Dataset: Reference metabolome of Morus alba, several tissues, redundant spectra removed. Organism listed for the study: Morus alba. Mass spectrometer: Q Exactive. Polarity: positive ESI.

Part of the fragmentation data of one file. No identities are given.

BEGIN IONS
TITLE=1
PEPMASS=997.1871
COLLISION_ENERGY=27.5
70.0659 4
85.0290 5
121.0286 14
147.0439 7
153.0181 9
297.0391 3
405.0605 5
471.0706 3
531.0920 5
587.0814 100
588.0847 5
END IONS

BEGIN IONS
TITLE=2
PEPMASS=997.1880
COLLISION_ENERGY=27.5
81.0342 3
85.0290 5
121.0286 15
127.0391 4
147.0440 6
153.0182 9
287.0538 4
531.0921 5
587.0818 100
588.0855 4
END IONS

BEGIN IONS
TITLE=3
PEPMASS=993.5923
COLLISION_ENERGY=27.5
86.0970 23
104.1076 3
125.0000 17
184.0733 100
518.3244 17
END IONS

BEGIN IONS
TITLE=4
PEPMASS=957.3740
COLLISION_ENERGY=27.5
105.0702 9
163.0753 98
181.0858 100
299.1268 7
END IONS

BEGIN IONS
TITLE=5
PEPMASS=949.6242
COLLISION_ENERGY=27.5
71.0144 9
71.0735 5
86.0971 45
104.1074 98
125.0002 26
184.0735 99
478.3276 11
496.2699 6
496.3397 100
497.3447 5
892.3279 3
END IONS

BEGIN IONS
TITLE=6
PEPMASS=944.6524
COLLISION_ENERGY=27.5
67.0551 3
70.0659 13
72.0815 3
81.0341 4
81.0706 5
84.0813 4
86.0971 4
95.0860 3
250.2529 11
252.2323 10
276.2322 11
294.2430 7
312.2529 5
453.3430 5
456.2940 5
474.3056 20
492.3166 100
493.3203 4
END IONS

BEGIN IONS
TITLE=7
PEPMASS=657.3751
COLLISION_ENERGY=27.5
55.0550 3
67.0550 3
67.9393 2
69.0708 2
79.0548 3
81.0706 3
93.0704 5
99.9725 2
107.0501 2
107.0861 3
119.0853 3
211.8880 2
315.1927 3
333.2036 5
349.1753 2
355.7624 2
365.1672 3
374.3169 2
446.4395 2
517.3955 2
552.9298 2
639.3802 2
657.3784 100
END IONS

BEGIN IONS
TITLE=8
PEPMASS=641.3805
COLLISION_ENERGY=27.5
79.0549 9
81.0706 8
89.0602 5
95.0860 7
97.0652 5
105.0701 9
119.0857 6
147.1162 5
298.3482 6
349.1758 8
641.3871 100
END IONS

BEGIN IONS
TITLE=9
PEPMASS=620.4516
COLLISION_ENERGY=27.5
77.9460 60
86.1092 70
138.1259 69
561.2422 100
END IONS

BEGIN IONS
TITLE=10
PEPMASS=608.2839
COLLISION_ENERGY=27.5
97.0289 4
136.0618 100
348.0703 26
END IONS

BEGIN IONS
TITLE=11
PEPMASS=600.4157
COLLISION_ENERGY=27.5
77.8819 30
81.0705 31
83.0574 31
105.0700 50
115.1263 27
147.0803 44
165.0919 29
221.1542 100
235.8553 30
246.1883 30
247.1688 33
440.2921 33
520.3504 48
524.8563 33
531.1110 32
600.4116 66
END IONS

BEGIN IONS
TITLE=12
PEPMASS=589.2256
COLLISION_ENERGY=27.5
81.9975 3
289.0454 3
302.7152 3
589.2262 100
END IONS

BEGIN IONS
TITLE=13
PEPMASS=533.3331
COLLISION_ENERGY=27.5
85.0892 5
100.1125 100
END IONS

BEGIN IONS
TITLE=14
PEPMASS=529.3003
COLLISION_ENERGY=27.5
55.0187 34
55.0550 43
67.0550 67
69.0704 46
79.0549 70
81.0704 83
85.0291 67
86.0972 41
91.0549 100
93.0704 93
95.0495 48
95.0860 51
97.0287 32
97.0656 42
97.1019 39
105.0702 52
107.0495 40
107.0856 47
109.1012 48
117.0702 42
119.0863 67
131.0856 34
133.1009 54
145.1013 58
219.1760 37
275.2003 37
291.0655 27
293.2119 81
349.2343 58
END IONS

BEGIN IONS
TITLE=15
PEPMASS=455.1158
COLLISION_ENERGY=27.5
70.0659 1
70.7865 2
70.7899 1
99.4396 1
104.2719 1
404.3908 1
455.1161 100
END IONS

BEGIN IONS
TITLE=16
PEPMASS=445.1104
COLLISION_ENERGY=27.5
60.0196 7
68.9034 8
70.0659 12
85.0289 10
86.0609 17
98.9759 7
141.0092 8
173.0918 8
445.1098 100
END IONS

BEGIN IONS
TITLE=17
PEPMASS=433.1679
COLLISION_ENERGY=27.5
56.9658 1
85.0291 1
86.0971 2
98.9758 1
105.0702 1
135.0449 1
163.0398 1
201.0372 1
259.0790 1
271.1151 2
289.1121 1
343.0984 1
401.1428 1
433.1681 100
END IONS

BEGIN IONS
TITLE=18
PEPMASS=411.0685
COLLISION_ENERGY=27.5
107.0493 100
142.9745 34
285.0218 30
305.0274 69
END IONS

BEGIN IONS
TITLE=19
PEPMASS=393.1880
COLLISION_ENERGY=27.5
67.0550 1
79.0551 1
81.0705 1
84.9023 1
91.0548 1
93.0707 1
95.0858 1
100.9604 1
109.1013 1
116.0168 1
119.0852 1
121.1007 1
161.0958 1
162.0226 1
215.8081 1
393.1882 100
END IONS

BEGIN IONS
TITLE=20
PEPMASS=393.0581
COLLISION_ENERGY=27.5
70.4140 31
70.7041 100
116.9861 38
118.3444 27
121.5081 30
142.2238 33
200.2936 33
393.0543 73
END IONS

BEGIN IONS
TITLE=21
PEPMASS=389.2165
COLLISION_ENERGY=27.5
71.0499 46
85.0290 80
85.0653 36
86.0971 95
91.0546 90
93.0702 48
95.0495 38
95.0864 33
99.0444 53
101.9751 34
105.0698 38
107.0495 56
107.0859 78
109.1017 64
119.0859 43
121.1014 48
127.0387 35
133.1022 41
135.0812 32
135.9491 31
149.0964 67
183.1027 29
191.1431 64
209.1537 100
227.1625 53
375.1774 32
END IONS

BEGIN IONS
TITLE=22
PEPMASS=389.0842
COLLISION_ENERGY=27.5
63.8986 11
84.0450 19
84.0814 38
85.0288 12
86.0971 12
124.0759 34
129.1021 22
269.1239 12
278.1136 13
378.2005 11
389.0804 100
END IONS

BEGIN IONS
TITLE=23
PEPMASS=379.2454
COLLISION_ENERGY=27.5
57.0303 1
63.9191 1
66.0197 1
67.0550 1
79.0546 1
81.0705 2
91.0547 1
93.0702 2
95.0489 1
105.0697 1
107.0856 1
121.1015 1
133.0644 1
145.1008 1
157.1014 1
207.9068 1
211.1212 1
211.2622 1
261.1481 1
379.2445 100
END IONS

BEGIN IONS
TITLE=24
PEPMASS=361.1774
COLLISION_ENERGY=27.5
67.0550 89
72.0814 61
81.0704 88
91.0547 59
93.0704 100
95.0861 69
99.0441 68
105.0701 51
107.0858 78
121.1015 47
133.1015 75
145.1016 47
184.9386 46
289.1404 70
END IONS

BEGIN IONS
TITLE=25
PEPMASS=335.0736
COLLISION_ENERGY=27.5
56.7814 8
69.2728 100
69.2769 26
79.3812 11
87.6336 10
94.4893 10
175.4099 11
335.0736 60
END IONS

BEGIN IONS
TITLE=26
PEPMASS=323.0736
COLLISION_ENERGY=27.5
54.9581 10
62.9969 11
75.9936 11
195.1046 12
323.0732 100
END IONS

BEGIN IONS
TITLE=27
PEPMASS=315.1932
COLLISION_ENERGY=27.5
55.0548 2
57.0706 5
62.0611 2
67.0549 2
69.0707 3
71.0863 3
76.9740 2
79.0545 2
80.0816 1
81.0704 4
86.1049 1
89.9052 2
91.0548 2
93.0702 3
101.1386 1
105.0701 2
107.0856 2
121.1010 3
123.1181 2
131.0859 2
179.0351 2
179.0705 3
258.2803 2
259.2827 5
286.8645 2
315.1932 100
END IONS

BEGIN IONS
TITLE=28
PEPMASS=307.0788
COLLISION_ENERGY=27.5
56.9655 32
69.0341 20
70.0659 16
85.0288 24
97.0288 14
98.9755 25
107.1394 16
119.0191 45
127.0393 14
130.0653 14
133.0349 13
137.0296 16
146.0813 32
161.0287 18
215.0035 18
243.2785 15
307.0748 100
END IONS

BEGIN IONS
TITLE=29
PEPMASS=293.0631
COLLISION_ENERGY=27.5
149.9992 7
189.0069 8
291.1248 9
293.0633 100
END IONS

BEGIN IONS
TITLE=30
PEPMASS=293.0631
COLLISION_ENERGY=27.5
51.5056 5
69.7776 14
69.7817 20
80.4551 5
85.0292 6
110.1077 6
203.7433 5
293.0633 100
END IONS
